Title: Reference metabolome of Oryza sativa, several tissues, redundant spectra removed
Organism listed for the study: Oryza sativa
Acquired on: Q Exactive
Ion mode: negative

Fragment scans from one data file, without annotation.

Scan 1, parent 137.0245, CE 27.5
93.0345 100
137.0245 59

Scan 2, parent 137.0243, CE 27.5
93.0344 100
137.0242 42

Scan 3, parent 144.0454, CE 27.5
144.0454 100

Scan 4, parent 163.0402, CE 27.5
119.0502 100
163.0401 12

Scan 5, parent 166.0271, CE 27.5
123.0087 24
151.0036 100
166.0269 10

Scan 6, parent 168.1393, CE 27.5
58.0298 100
153.0057 19
168.1387 15

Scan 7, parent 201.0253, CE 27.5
59.0137 100
157.0354 11
159.0151 3
201.0253 20

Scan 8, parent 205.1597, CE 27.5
121.0520 4
189.1283 1
205.1597 100

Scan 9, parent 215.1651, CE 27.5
59.0138 100
215.1653 36

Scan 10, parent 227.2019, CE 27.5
227.2019 100

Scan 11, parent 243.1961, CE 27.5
59.0138 100
243.1962 73

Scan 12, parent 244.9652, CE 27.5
59.0138 100
200.9748 4
244.9652 6

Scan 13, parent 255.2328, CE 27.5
255.0247 1
255.2328 100

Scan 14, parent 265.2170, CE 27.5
59.0136 1
61.9880 2
96.9598 1
245.8382 1
265.2170 100

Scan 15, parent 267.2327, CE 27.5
267.2328 100

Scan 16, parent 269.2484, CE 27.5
269.2135 10
269.2484 100

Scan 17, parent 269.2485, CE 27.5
225.2225 1
269.2484 100

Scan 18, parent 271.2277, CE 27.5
59.0137 100
271.2276 82

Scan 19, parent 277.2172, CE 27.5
59.0138 1
275.2039 1
277.2173 100

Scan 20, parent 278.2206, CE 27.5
59.0139 1
193.2188 1
199.8096 1
260.2105 1
278.2209 100

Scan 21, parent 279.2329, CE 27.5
279.2329 100

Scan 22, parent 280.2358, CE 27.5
280.2360 100

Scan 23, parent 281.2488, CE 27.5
281.2488 100

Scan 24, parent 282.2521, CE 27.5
282.2523 100

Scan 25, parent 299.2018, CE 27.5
59.0138 1
74.9047 1
79.0643 1
82.0411 1
83.0991 1
170.8704 1
173.0838 1
214.7866 1
279.0363 1
299.2018 100

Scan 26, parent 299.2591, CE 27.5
59.0138 98
299.2590 100

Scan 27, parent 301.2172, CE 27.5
301.2174 100

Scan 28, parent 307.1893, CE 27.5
59.0138 13
225.1861 100
307.1895 34

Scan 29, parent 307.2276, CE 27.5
103.0987 1
149.0414 1
307.2276 100

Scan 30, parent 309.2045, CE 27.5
59.0137 15
227.2015 100
309.2046 37
